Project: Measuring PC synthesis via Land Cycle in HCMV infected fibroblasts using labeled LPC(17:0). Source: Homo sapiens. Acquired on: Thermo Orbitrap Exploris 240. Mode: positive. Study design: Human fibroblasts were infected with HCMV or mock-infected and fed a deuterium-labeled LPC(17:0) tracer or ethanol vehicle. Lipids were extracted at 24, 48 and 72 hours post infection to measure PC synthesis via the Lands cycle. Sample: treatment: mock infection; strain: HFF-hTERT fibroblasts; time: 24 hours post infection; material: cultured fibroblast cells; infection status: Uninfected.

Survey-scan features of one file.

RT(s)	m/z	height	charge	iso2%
21	513.8427	8.4e4	-	-
21	350.9824	6.3e4	-	-
29	288.9219	1.5e5	-	-
33	513.8428	1.5e5	-	-
33	485.8115	6.8e4	-	-
86	658.5112	8.9e4	-	-
86	542.5940	6.4e4	-	-
87	660.5079	7.6e4	-	-
87	1066.2191	7.5e4	-	-
87	602.5495	6.8e4	-	-
87	488.6552	1.8e5	-	-
87	374.7351	1.5e5	-	-
87	434.6906	1.1e5	-	-
87	428.6995	9.2e4	-	-
88	432.6936	2.5e5	-	-
88	608.5666	2.1e5	-	-
88	768.5376	1.8e5	-	-
88	550.6079	1.7e5	-	-
88	256.8207	1.4e5	-	-
88	783.4414	1.1e5	-	-
88	254.8238	1.1e5	-	-
88	761.6600	1.0e5	-	-
88	754.7072	9.3e4	-	-
88	748.7164	7.3e4	-	-
88	749.7518	6.8e4	-	-
89	772.5318	4.2e5	1	71
89	840.4011	2.5e5	-	-
89	430.6966	2.3e5	-	-
89	548.6108	2.2e5	-	-
89	760.6241	2.1e5	-	-
89	490.6523	2.1e5	-	-
89	900.3566	2.0e5	-	-
89	781.4812	2.0e5	-	-
89	773.4931	1.9e5	-	-
89	372.7380	1.8e5	-	-
89	896.3632	1.6e5	-	-
89	902.3537	1.6e5	-	-
89	1014.2770	1.5e5	-	-
89	1314.0549	1.4e5	-	-
89	723.4855	1.1e5	-	-
89	1020.2684	8.9e4	-	-
89	756.7043	8.5e4	-	-
89	946.4078	7.8e4	-	-
89	1277.3715	7.5e4	-	-
89	1274.3377	6.4e4	-	-
89	767.5764	4.1e5	-	-
89	779.4841	3.6e5	-	-
89	958.3153	2.7e5	-	-
89	666.5253	2.2e5	1	-
89	606.5695	2.1e5	-	-
89	764.6183	2.1e5	-	-
89	960.3124	2.1e5	-	-
89	604.5725	1.8e5	-	-
89	759.6625	1.7e5	-	-
89	755.6685	1.6e5	-	-
89	724.4838	1.6e5	1	66
89	1283.2880	1.5e5	-	-
89	763.5823	1.5e5	-	-
89	1018.2706	1.4e5	-	-
89	722.4871	1.3e5	-	-
89	610.5635	1.1e5	-	-
89	1302.0752	1.0e5	-	-
89	781.4451	9.8e4	-	-
89	783.4780	9.3e4	-	-
89	552.6047	9.1e4	-	-
89	811.4222	8.0e4	-	-
89	949.4034	6.6e4	-	-
89	763.6562	6.5e4	-	-
90	782.4425	7.0e5	-	-
90	770.5347	3.6e5	-	-
90	786.4366	3.3e5	-	-
90	778.4486	3.1e5	1	-
90	898.3595	2.8e5	-	-
90	776.5258	2.5e5	-	-
90	1298.1532	2.2e5	-	-
90	1300.1505	2.1e5	-	-
90	1303.1090	2.1e5	-	-
90	771.5705	1.9e5	-	-
90	1304.0704	1.8e5	-	-
90	546.6139	1.7e5	-	-
90	844.3952	1.5e5	-	-
90	954.3219	1.4e5	-	-
90	1302.1478	1.3e5	-	-
90	752.7101	1.2e5	-	-
90	1309.1014	9.8e4	-	-
90	953.3597	8.3e4	-	-
90	376.7322	7.8e4	-	-
90	812.4204	7.5e4	-	-
90	951.3631	7.3e4	1	-
90	1134.1882	7.1e4	-	-
90	955.3577	6.8e4	-	-
90	1308.0644	3.5e5	-	-
90	1305.1064	2.0e5	-	-
90	1016.2744	1.8e5	-	-
90	753.6715	1.0e5	-	-
90	1012.2802	9.8e4	-	-
90	662.5310	9.8e4	-	-
90	836.4075	9.6e4	-	-
90	810.4234	8.6e4	-	-
90	773.5673	8.2e4	-	-
90	1076.2303	8.0e4	-	-
90	753.4634	7.7e4	-	-
90	776.4520	7.6e4	-	-
90	952.3244	7.5e4	-	-
90	747.7547	7.4e4	-	-
90	754.4623	7.2e4	-	-
90	953.8400	7.1e4	-	-
90	809.4249	7.0e4	-	-
91	1306.0672	3.0e5	-	-
91	762.6213	2.6e5	-	-
91	335.1060	2.0e5	1	-
91	1307.1047	1.7e5	-	-
91	838.4045	1.6e5	-	-
91	1316.0528	9.0e4	-	-
91	1284.2491	8.4e4	-	-
91	1132.1914	7.7e4	-	-
91	846.3923	6.9e4	-	-
92	784.4396	5.5e5	-	-
92	777.4872	4.8e5	-	-
92	1310.0613	3.0e5	-	-
92	769.5735	2.8e5	-	-
92	765.5793	2.7e5	-	-
92	1312.0582	2.2e5	-	-
92	757.6657	2.1e5	-	-
92	1293.1982	2.1e5	-	-
92	1286.2461	1.6e5	-	-
92	962.3098	1.4e5	-	-
92	750.7131	1.3e5	-	-
92	1278.3322	1.3e5	-	-
92	1280.3294	1.0e5	-	-
92	1276.3360	1.0e5	-	-
92	948.4048	6.7e4	-	-
92	780.4456	5.8e5	-	-
92	775.4901	3.9e5	-	-
92	956.3185	2.5e5	-	-
92	664.5284	2.4e5	1	-
92	842.3980	2.0e5	-	-
92	1295.1955	1.7e5	-	-
92	1290.2397	1.6e5	-	-
92	492.6493	1.4e5	-	-
92	1281.2900	1.4e5	-	-
92	788.4336	1.4e5	-	-
92	1285.2841	1.4e5	-	-
92	758.6272	1.4e5	-	-
92	766.6151	1.3e5	-	-
92	668.5224	1.2e5	-	-
92	1294.1593	1.2e5	-	-
92	1292.2379	1.1e5	-	-
92	1368.0205	9.2e4	-	-
92	1273.3760	9.1e4	-	-
92	1271.3785	8.7e4	-	-
92	1279.2935	8.7e4	-	-
92	1282.3263	8.3e4	-	-
92	388.2543	7.1e4	-	-
92	1074.2333	7.0e4	-	-
92	1268.4213	7.0e4	-	-
92	778.9666	6.8e4	-	-
92	745.7578	6.6e4	-	-
93	1291.2010	1.8e5	-	-
93	1289.2043	1.1e5	-	-
93	904.3508	9.1e4	-	-
93	752.4650	6.8e4	-	-
93	790.4304	6.7e4	-	-
94	1288.2429	1.8e5	-	-
94	1296.1554	1.8e5	-	-
94	241.0682	1.5e5	-	-
94	1297.1935	1.2e5	-	-
94	1287.2823	9.9e4	-	-
94	486.6582	8.0e4	-	-
94	1370.0187	7.6e4	-	-
94	1423.9803	7.4e4	-	-
94	442.8708	6.4e4	-	-
94	1301.1118	1.9e5	-	-
94	370.7410	9.9e4	-	-
94	778.5225	9.1e4	-	-
94	894.3661	8.7e4	-	-
94	427.2803	6.6e4	-	-
94	1364.0257	6.5e4	-	-
95	602.5754	7.9e4	-	-
95	245.0995	7.6e4	-	-
95	564.3589	7.1e4	-	-
95	544.6167	6.8e4	-	-
95	768.6122	6.7e4	-	-
96	215.1253	8.9e4	-	-
96	1275.3741	7.5e4	-	-
96	425.0843	2.7e5	-	-
97	420.1290	1.2e5	-	-
97	520.0454	9.4e4	-	-
97	1299.1892	8.3e4	-	-
97	400.0215	6.8e4	-	-
97	447.1285	1.9e5	1	-
97	1299.1152	1.0e5	-	-
97	371.2987	8.0e4	-	-
98	309.1263	1.4e5	-	-
98	277.0682	6.4e4	-	-
99	257.0995	2.8e5	-	-
99	372.2745	1.5e5	-	-
99	255.0838	1.5e5	-	-
99	513.1364	1.3e5	-	-
99	414.0370	1.1e5	-	-
99	243.0158	9.1e4	-	-
99	368.9791	8.9e4	-	-
99	1304.1432	7.7e4	-	-
99	237.1096	7.5e4	-	-
99	215.0291	6.3e4	-	-
99	210.1100	7.1e5	-	-
99	469.1104	5.1e5	-	-
99	370.2952	3.7e5	-	-
99	386.2902	2.9e5	1	-
99	281.0482	2.6e5	-	-
99	248.9549	2.2e5	-	-
99	239.0889	1.9e5	-	-
99	396.9198	1.5e5	1	-
99	464.1551	1.3e5	-	-
99	281.0998	1.2e5	-	-
99	382.9949	9.7e4	-	-
99	344.2279	8.0e4	-	-
99	253.0170	6.5e4	-	-
100	252.1569	1.9e5	-	-
100	370.2589	1.7e5	-	-
100	403.1026	1.5e5	-	-
100	306.0169	1.3e5	-	-
100	225.0734	1.3e5	-	-
100	273.1673	1.3e5	-	-
100	211.0940	1.2e5	-	-
100	251.0890	9.6e4	-	-
100	295.1152	9.1e4	-	-
100	359.0258	8.8e4	-	-
100	308.9216	7.5e4	-	-
100	479.0497	7.3e4	-	-
100	297.0945	7.0e4	-	-
100	215.0698	6.4e4	-	-
101	237.0759	1.5e5	-	-
101	331.2091	1.4e5	-	-
101	432.0980	1.4e5	-	-
101	283.1152	1.3e5	-	-
101	470.9020	9.8e4	-	-
101	283.1750	9.4e4	-	-
101	520.3328	6.7e4	-	-
101	263.9701	6.5e4	-	-
102	470.1138	1.5e5	-	-
102	442.0684	1.2e5	-	-
102	224.1257	9.7e4	-	-
102	456.8864	6.7e4	-	-
102	612.1697	4.9e5	-	-
102	431.0949	4.2e5	-	-
102	617.1264	2.8e5	-	-
102	241.1046	2.1e5	-	-
102	387.0571	1.9e5	-	-
102	217.1072	1.6e5	-	-
102	267.0327	1.5e5	-	-
102	227.0402	1.5e5	-	-
102	238.1413	1.5e5	-	-
102	373.0413	1.1e5	-	-
102	499.0240	9.4e4	-	-
102	506.0299	9.1e4	-	-
102	578.1373	9.0e4	-	-
102	257.0314	8.7e4	-	-
102	265.1046	8.2e4	-	-
103	656.1973	4.7e5	-	-
103	226.1802	4.3e5	-	-
103	262.9705	3.3e5	-	-
103	661.1529	2.7e5	-	-
103	309.2271	1.4e5	-	-
103	207.1016	1.1e5	-	-
103	397.0105	1.1e5	-	-
103	211.1133	1.0e5	-	-
103	223.0940	1.0e5	-	-
103	297.1309	9.9e4	-	-
103	319.9418	9.7e4	-	-
104	253.1046	1.3e5	-	-
104	269.0996	1.1e5	-	-
104	227.1253	7.8e4	-	-
104	225.1098	9.3e4	-	-
105	266.1726	5.3e5	-	-
105	276.9861	4.6e5	-	-
105	379.0000	1.5e5	-	-
105	367.1323	1.2e5	-	-
105	595.1445	8.5e4	-	-
105	597.2034	7.3e4	-	-
105	384.2189	7.0e4	-	-
105	209.0784	6.7e4	-	-
105	278.9831	6.4e4	-	-
106	305.0175	5.8e5	-	-
106	201.0245	2.0e5	-	-
106	246.0501	9.7e4	-	-
106	292.0014	8.7e4	-	-
106	381.1674	6.9e4	-	-
106	353.1575	6.3e4	-	-
106	245.0507	7.0e5	-	-
106	367.2690	1.7e5	-	-
106	309.0796	1.4e5	-	-
106	239.1254	1.2e5	-	-
106	277.9856	9.5e4	-	-
106	705.1792	9.0e4	-	-
106	307.0144	6.9e4	-	-
107	291.0018	5.3e5	-	-
107	322.9373	2.2e5	-	-
107	269.1360	7.4e4	-	-
107	854.1991	7.1e4	-	-
107	618.1299	1.0e5	-	-
107	573.1003	6.8e4	-	-
108	304.9267	2.5e5	-	-
108	892.2657	1.5e5	-	-
108	334.0484	1.2e5	-	-
108	498.9331	8.6e4	-	-
108	320.9392	8.2e4	-	-
108	290.9110	7.8e4	-	-
109	332.9580	6.1e5	-	-
109	447.2926	2.7e5	-	-
109	809.1691	1.4e5	-	-
109	348.0646	1.2e5	-	-
109	253.1410	1.1e5	-	-
109	321.0299	1.1e5	-	-
109	353.1165	9.3e4	-	-
109	337.9525	8.1e4	-	-
109	295.0640	2.8e5	-	-
109	452.2336	2.0e5	-	-
109	477.2265	1.7e5	-	-
109	209.1174	1.1e5	-	-
109	438.9667	1.0e5	-	-
109	489.2246	7.9e4	-	-
109	375.0966	7.2e4	-	-
110	333.0488	7.4e5	-	-
110	319.0331	6.9e5	-	-
110	363.1778	1.8e5	-	-
110	436.2385	1.4e5	-	-
110	472.2712	1.3e5	-	-
110	662.1561	1.0e5	-	-
110	267.1760	9.3e4	-	-
110	562.0924	8.6e4	-	-
110	281.1361	7.8e4	-	-
110	654.0855	6.7e4	-	-
111	474.1475	6.5e5	1	-
111	259.1692	5.7e5	1	-
111	848.2398	4.2e5	1	15
111	336.9529	4.1e5	-	-
111	411.2377	2.7e5	-	-
111	596.2001	1.5e5	-	-
111	439.0573	1.2e5	-	-
111	232.9600	8.0e4	-	-
111	335.0457	7.1e4	-	-
111	804.2133	6.6e5	1	13
111	350.9685	3.9e5	1	-
111	393.0156	1.7e5	-	-
111	700.2238	1.4e5	-	-
111	401.0727	1.2e5	-	-
111	548.0768	1.2e5	-	-
111	461.2320	1.1e5	-	-
111	320.0326	9.0e4	-	-
111	229.0002	8.8e4	-	-
111	470.0998	8.8e4	-	-
111	493.0655	8.3e4	-	-
111	425.9511	6.5e4	-	-
112	451.2300	6.3e5	-	-
112	328.1447	4.3e5	1	-
112	435.2353	4.1e5	-	-
112	339.1800	1.7e5	-	-
112	207.0653	1.4e5	-	-
112	428.0526	1.2e5	-	-
112	413.2538	1.0e5	-	-
112	255.1205	9.8e4	-	-
112	311.2194	8.9e4	-	-
112	414.9302	8.4e4	-	-
112	283.1520	6.5e4	-	-
113	309.1313	2.3e5	-	-
113	395.2429	2.2e5	-	-
113	415.0883	1.8e5	-	-
113	613.1749	1.6e5	-	-
113	271.0788	1.4e5	-	-
113	342.2639	8.1e4	-	-
113	491.1740	4.1e5	1	-
113	255.1591	1.2e5	-	-
113	761.1914	1.2e5	-	-
113	705.1788	1.1e5	-	-
113	223.1305	6.8e4	-	-
114	443.3409	3.7e5	-	-
114	203.0038	3.4e5	-	-
114	410.9354	2.3e5	-	-
114	245.0784	1.9e5	-	-
114	853.1948	1.9e5	-	-
114	467.0737	1.9e5	-	-
114	657.2007	1.8e5	-	-
114	232.0345	1.8e5	-	-
114	218.0190	1.7e5	-	-
114	333.9575	1.5e5	-	-
114	247.1071	1.3e5	-	-
114	441.2247	1.3e5	-	-
114	1084.3085	1.1e5	-	-
114	456.9771	9.5e4	-	-
114	537.1656	8.7e4	-	-
114	423.2143	8.3e4	-	-
114	318.9423	4.9e5	-	-
114	755.2523	3.2e5	1	-
114	496.1295	2.9e5	-	-
114	424.9510	2.5e5	-	-
114	364.9842	2.5e5	-	-
114	568.1449	2.2e5	-	-
114	305.1595	1.7e5	-	-
114	485.0084	1.4e5	-	-
